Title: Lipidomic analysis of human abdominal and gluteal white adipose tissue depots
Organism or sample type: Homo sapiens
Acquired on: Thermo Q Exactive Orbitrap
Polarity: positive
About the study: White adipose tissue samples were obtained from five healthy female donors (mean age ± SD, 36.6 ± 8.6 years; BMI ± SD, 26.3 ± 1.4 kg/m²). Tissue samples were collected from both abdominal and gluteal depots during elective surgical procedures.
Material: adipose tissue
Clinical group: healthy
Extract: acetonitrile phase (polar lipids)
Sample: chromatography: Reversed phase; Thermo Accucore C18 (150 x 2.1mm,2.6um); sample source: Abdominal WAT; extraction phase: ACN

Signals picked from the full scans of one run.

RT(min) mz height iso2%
27.14 615.5786 5.7e4 -
27.14 342.2643 5.1e4 -
27.14 601.4721 5.1e4 -
27.18 459.3030 9.1e4 -
27.18 902.8180 8.0e4 -
27.18 875.7903 7.9e4 -
27.18 863.7539 7.6e4 -
27.18 504.3911 6.3e4 -
27.23 361.8565 6.5e4 -
27.23 904.8323 5.9e4 -
27.23 352.9846 5.5e4 -
27.23 710.6304 5.4e4 -
27.27 429.8442 1.0e5 -
27.27 417.8183 7.0e4 -
27.27 286.9077 6.6e4 -
27.27 333.3350 5.8e4 -
27.31 363.1722 7.5e4 -
27.31 894.8101 5.6e4 -
27.36 432.3328 9.6e4 -
27.36 908.7917 7.8e4 -
27.36 838.8387 6.9e4 -
27.36 329.1599 6.3e4 -
27.36 740.6406 5.8e4 -
27.36 738.6257 5.2e4 -
27.40 289.2742 1.1e5 -
27.40 295.2127 7.2e4 -
27.40 276.8789 7.1e4 -
27.40 640.5884 6.9e4 -
27.40 518.3708 6.5e4 -
27.40 514.4101 6.4e4 -
27.40 460.2934 5.5e4 -
27.40 402.3584 5.4e4 -
27.45 646.3810 3.2e5 -
27.45 359.8594 9.3e4 -
27.45 266.8500 7.2e4 -
27.45 264.8530 7.2e4 -
27.45 351.2529 6.5e4 -
27.45 659.5142 6.5e4 -
27.45 578.5229 6.0e4 -
27.45 293.8691 5.9e4 -
27.45 272.2225 5.9e4 -
27.45 306.2432 5.1e4 -
27.45 413.2385 4.7e4 -
27.49 277.1288 1.7e5 -
27.49 433.3322 1.5e5 -
27.49 252.1892 1.2e5 -
27.49 852.7318 7.0e4 -
27.49 392.7961 7.0e4 -
27.49 369.2641 6.5e4 -
27.49 478.9278 6.4e4 -
27.53 427.8473 1.5e5 -
27.53 257.1904 1.3e5 -
27.53 388.3430 1.2e5 -
27.53 371.8853 6.4e4 -
27.53 797.7437 6.3e4 -
27.53 550.5116 5.8e4 -
27.53 389.2693 5.4e4 -
27.58 372.3201 2.4e5 -
27.58 810.7528 5.8e4 -
27.58 476.3310 5.7e4 -
27.58 257.1752 5.2e4 -
27.58 407.2795 5.1e4 -
27.62 468.8159 1.4e5 -
27.62 497.8319 8.5e4 -
27.62 311.1272 6.1e4 -
27.62 341.2689 6.0e4 -
27.67 328.2571 6.6e4 -
27.67 419.8152 6.2e4 -
27.67 324.2174 6.2e4 -
27.67 486.3796 6.1e4 -
27.67 585.4775 5.6e4 -
27.71 836.7348 1.6e5 -
27.71 593.5992 7.7e4 -
27.71 409.3730 6.3e4 -
27.71 627.2377 5.8e4 -
27.71 333.3350 5.6e4 -
27.76 370.2956 9.9e4 -
27.76 334.8373 6.8e4 -
27.80 447.2793 3.0e5 -
27.80 370.1290 1.6e5 -
27.80 313.0977 1.2e5 -
27.80 341.0942 6.9e4 -
27.80 299.1475 6.3e4 -
27.80 464.9124 6.1e4 -
27.80 391.3420 5.7e4 -
27.80 555.7906 5.7e4 -
27.80 474.3433 4.9e4 -
27.84 286.9587 2.7e5 -
27.84 252.9977 1.9e5 -
27.98 309.2277 1.9e5 -
27.98 552.5078 8.4e4 -
27.98 762.8205 7.9e4 -
27.98 675.4159 7.0e4 -
27.98 485.8058 6.4e4 -
27.98 566.5713 6.2e4 -
27.98 787.8427 5.7e4 -
27.98 460.2931 5.2e4 -
28.02 528.7716 7.2e4 -
28.02 256.8212 6.2e4 -
28.02 252.2042 5.9e4 -
28.02 353.2309 5.7e4 -
28.06 273.1854 2.4e5 -
28.06 257.1000 9.9e4 -
28.06 475.3106 9.7e4 -
28.06 252.0506 9.1e4 -
28.06 642.5331 8.7e4 -
28.06 332.8403 7.2e4 -
28.06 601.4719 6.5e4 -
28.11 251.0007 2.7e5 -
28.11 376.2701 1.3e5 -
28.15 263.0820 9.1e4 -
28.15 446.8887 5.7e4 -
28.15 553.7936 5.6e4 -
28.20 420.3197 1.7e5 -
28.20 439.3832 1.4e5 -
28.20 696.5789 8.8e4 -
28.20 596.7591 6.3e4 -
28.20 352.9843 5.9e4 -
28.24 341.3056 2.2e5 -
28.24 426.2190 6.4e4 -
28.24 640.5878 6.3e4 -
28.24 391.3416 5.2e4 -
28.33 336.3112 1.2e5 -
28.33 448.3512 8.5e4 -
28.33 638.3099 8.0e4 -
28.33 837.7369 7.3e4 -
28.33 356.3891 7.1e4 -
28.33 558.4364 6.2e4 -
28.33 532.3854 6.2e4 -
28.33 863.7540 5.9e4 -
28.37 301.9008 9.7e4 -
28.37 352.2466 6.3e4 -
28.37 537.1671 5.9e4 -
28.37 341.2687 5.8e4 -
28.37 349.2370 5.5e4 -
28.42 402.8251 1.6e5 -
28.42 280.2356 8.1e4 -
28.42 270.3160 6.2e4 -
28.46 331.0026 4.3e5 -
28.46 256.2640 1.7e5 -
28.46 274.8818 1.0e5 -
28.46 337.2164 8.2e4 -
28.46 329.3611 6.1e4 -
28.46 504.3909 6.0e4 -
28.46 305.1730 5.6e4 -
28.51 523.4733 8.3e4 -
28.51 378.9011 6.8e4 -
28.51 326.3421 5.8e4 -
28.51 457.2756 5.3e4 -
28.55 514.4100 6.2e4 -
28.59 647.3847 1.3e5 -
28.64 453.3262 2.0e5 -
28.64 672.5264 7.7e4 -
28.64 701.2555 7.6e4 -
28.64 550.5116 6.2e4 -
28.64 271.1538 5.2e4 -
28.68 400.8282 1.7e5 -
28.68 285.2986 9.0e4 -
28.68 392.7962 6.9e4 -
28.68 272.2224 6.1e4 -
28.68 500.3955 5.9e4 -
28.73 315.2536 1.1e5 -
28.77 470.8128 1.3e5 -
28.77 558.5106 9.1e4 -
28.77 263.1647 7.6e4 -
28.77 774.2739 5.7e4 -
28.77 402.3583 5.6e4 -
28.77 419.8152 5.4e4 -
28.82 665.4618 7.9e4 -
28.82 341.0942 7.0e4 -
28.82 297.2064 6.3e4 -
28.82 303.2899 6.0e4 -
28.82 643.8357 5.0e4 -
28.86 363.1718 7.7e4 -
28.86 325.2926 6.6e4 -
28.86 371.8851 6.5e4 -
28.90 284.9617 2.9e5 -
28.90 336.2385 6.7e4 -
28.90 627.2374 6.5e4 -
28.90 361.8566 6.1e4 -
28.95 413.2384 5.6e4 -
28.99 255.2323 1.8e5 -
28.99 269.2480 1.1e5 -
28.99 497.4253 9.1e4 -
28.99 369.2638 6.4e4 -
29.04 875.7898 7.6e4 -
29.04 281.2116 6.8e4 -
29.04 752.6406 6.1e4 -
29.08 280.1630 2.4e5 -
29.08 855.7422 7.8e4 -
29.08 546.9156 7.0e4 -
29.08 832.2419 5.9e4 -
29.13 615.4868 8.1e4 -
29.13 504.3208 6.8e4 -
29.13 311.1270 6.1e4 -
29.13 272.2226 5.9e4 -
29.13 457.2757 5.8e4 -
29.21 495.8349 1.3e5 -
29.21 328.2571 6.4e4 -
29.21 439.1513 6.3e4 -
29.21 310.2376 6.2e4 -
29.26 618.3497 2.3e5 -
29.26 259.1909 1.5e5 -
29.26 538.8006 1.3e5 -
29.30 659.5144 6.8e4 -
29.30 627.5405 6.1e4 -
29.30 378.9012 5.9e4 -
29.35 371.3272 7.6e4 -
29.35 642.5335 6.7e4 -
29.43 291.2535 1.8e5 -
29.43 453.3988 8.1e4 -
29.48 633.8071 7.6e4 -
29.48 544.4240 7.2e4 -
29.48 352.2469 6.4e4 -
29.48 481.2853 6.1e4 -
29.52 913.7886 7.8e4 -
29.52 837.7372 7.5e4 -
29.52 432.2815 7.3e4 -
29.52 336.2388 6.0e4 -
29.57 260.9494 8.9e4 -
29.57 402.3584 5.6e4 -
29.61 643.8362 6.6e4 -
29.61 894.8106 6.4e4 -
29.61 558.4369 6.4e4 -
29.61 283.1528 6.2e4 -
29.61 846.4864 6.2e4 -
29.65 902.8190 6.2e4 -
29.70 619.3532 8.7e4 -
29.70 299.1473 7.9e4 -
29.70 371.8852 6.6e4 -
29.74 356.2892 8.0e4 -
29.74 699.5970 7.3e4 -
29.74 559.5170 6.3e4 -
29.74 271.1157 6.0e4 -
29.79 385.1786 6.2e4 -
29.83 688.5224 7.2e4 -
29.83 329.1596 7.1e4 -
29.83 624.9317 6.7e4 -
29.83 261.2217 5.8e4 -
29.83 464.8952 5.4e4 -
29.87 437.8761 3.4e5 -
29.87 267.1583 8.4e4 -
29.87 286.9076 7.4e4 -
29.87 333.3351 5.6e4 -
29.92 496.4219 2.7e5 -
29.92 352.2466 7.2e4 -
29.92 687.2031 6.8e4 -
29.92 585.4775 6.7e4 -
29.92 310.2374 6.0e4 -
29.92 369.2640 5.9e4 -
29.96 293.1965 1.4e5 -
29.96 281.2118 7.2e4 -
29.96 351.2529 6.0e4 -
30.01 313.3664 1.6e5 -
30.01 352.9844 8.4e4 -
30.01 504.3208 6.1e4 -
30.05 270.2796 1.6e5 -
30.05 253.1804 1.4e5 -
30.05 606.7880 1.2e5 -
30.05 269.1750 8.1e4 -
30.05 295.2126 7.6e4 -
30.05 450.3587 6.0e4 -
30.10 344.8663 1.9e5 -
30.10 536.8035 1.4e5 -
30.10 575.8482 9.0e4 -
30.14 363.3111 1.0e5 -
30.14 585.5296 8.5e4 -
30.14 446.3482 7.3e4 -
30.14 518.3704 6.3e4 -
30.14 623.3050 6.0e4 -
30.14 326.3423 5.8e4 -
30.18 442.3021 2.1e5 -
30.18 265.2167 1.3e5 -
30.18 846.4859 8.3e4 -
30.18 363.1719 7.2e4 -
30.23 328.0120 1.4e5 -
30.23 631.8100 1.2e5 -
30.23 699.7972 8.6e4 -
30.27 742.7628 9.5e4 -
30.27 565.8196 7.8e4 -
30.27 761.8259 6.7e4 -
30.27 701.7949 5.8e4 -
30.32 314.1473 2.4e5 -
30.36 553.4607 1.6e5 -
30.36 293.1736 1.0e5 -
30.36 371.1018 8.4e4 -
30.36 271.1157 6.8e4 -
30.36 835.7719 6.5e4 -
30.36 546.9155 6.3e4 -
30.41 419.2478 2.7e5 -
30.41 633.8073 7.0e4 -
30.41 500.3958 6.6e4 -
30.41 699.5972 6.6e4 -
30.41 614.9033 5.9e4 -
30.41 295.2127 5.6e4 -
30.45 586.5421 3.0e5 -
30.45 328.0820 2.8e5 -
30.45 573.8513 2.4e5 -
30.45 863.7544 6.2e4 -
30.45 306.2431 5.6e4 -
30.49 554.4631 8.9e4 -
30.49 902.8187 6.5e4 -
30.49 537.1678 5.6e4 -
30.54 604.7910 1.3e5 -
30.54 674.7755 1.2e5 -
30.54 875.7895 6.4e4 -
30.58 643.8360 7.1e4 -
30.58 659.5141 6.4e4 -
30.63 865.7697 1.6e5 -
30.63 439.8727 1.2e5 -
30.63 282.2797 7.7e4 -
30.63 367.2467 6.8e4 -
30.63 794.7243 6.5e4 -
30.63 362.2906 5.7e4 -
30.63 593.5988 5.7e4 -
30.67 838.7500 1.5e5 -
30.67 893.8007 1.1e5 -
30.67 638.3100 6.6e4 -
30.67 427.2461 6.4e4 -
30.67 396.9243 5.6e4 -
30.71 684.6135 6.5e4 -
30.76 314.2777 1.2e5 -
30.76 672.7785 1.1e5 -
30.76 381.2255 9.9e4 -
30.76 281.2116 7.3e4 -
30.76 439.1510 6.1e4 -
30.80 644.4952 1.3e5 -
30.80 558.4370 6.4e4 -
30.80 351.2527 5.9e4 -
30.85 269.1369 6.7e4 -
30.85 333.3350 6.4e4 -
30.89 475.4155 6.8e4 -
30.89 711.8239 6.0e4 -
30.94 425.2157 3.1e5 -
30.94 563.8226 1.2e5 -
30.94 283.1528 6.0e4 -
30.98 425.3661 1.1e5 -
30.98 531.4090 7.1e4 -
30.98 371.8850 6.6e4 -
30.98 504.3207 6.3e4 -
31.02 867.7845 1.1e5 -
31.02 319.2848 1.1e5 -
31.02 416.3547 1.0e5 -
31.02 550.2187 9.7e4 -
31.02 353.2307 7.5e4 -
31.02 295.2128 6.8e4 -
31.07 527.4357 1.5e5 -
31.07 308.2801 1.1e5 -
31.07 908.7915 7.5e4 -
31.07 518.4066 7.1e4 -
31.07 981.7763 6.2e4 -
31.11 470.3337 8.6e4 -
31.11 426.2189 7.6e4 -
31.11 699.5971 7.3e4 -
31.11 437.3467 6.6e4 -
31.16 696.5787 7.6e4 -
31.20 660.2917 6.3e4 -
31.24 551.5044 1.8e5 -
31.24 628.4992 1.1e5 -
31.24 592.5424 1.1e5 -
31.24 876.7379 8.4e4 -
31.24 837.7374 7.9e4 -
31.24 261.2217 6.3e4 -
31.29 866.7807 2.0e5 -
31.29 674.4123 1.7e5 -
31.29 469.3938 1.2e5 -
31.29 891.7854 1.1e5 -
31.29 283.2269 9.2e4 -
31.29 541.4514 8.8e4 -
31.29 464.9123 8.7e4 -
31.29 956.7547 8.1e4 -
31.29 518.3699 7.1e4 -
31.29 832.2420 6.9e4 -
31.29 688.5220 6.8e4 -
31.29 1024.7414 6.0e4 -
31.33 771.8546 6.1e4 -
31.38 548.8293 2.8e5 -
31.38 399.2514 1.7e5 -
31.38 507.8603 1.0e5 -
31.38 767.7850 8.7e4 -
31.38 808.7529 8.1e4 -
31.38 518.8844 8.1e4 -
31.42 396.3677 2.2e5 -
31.42 373.2955 7.1e4 -
31.47 640.4633 7.0e4 -
31.47 894.8098 6.4e4 -
31.51 480.8416 2.8e5 -
31.51 552.1982 9.4e4 -
31.51 325.2377 7.7e4 -
31.51 829.8129 6.9e4 -
31.51 853.7298 6.6e4 -
31.51 568.8943 6.0e4 -
31.55 904.7625 8.7e4 -
31.55 335.2211 8.3e4 -
31.55 363.1719 7.0e4 -
31.55 283.1525 6.8e4 -
31.55 315.1789 6.5e4 -
31.55 336.2385 6.2e4 -
31.60 864.7660 2.9e5 -
31.60 284.9106 2.1e5 -
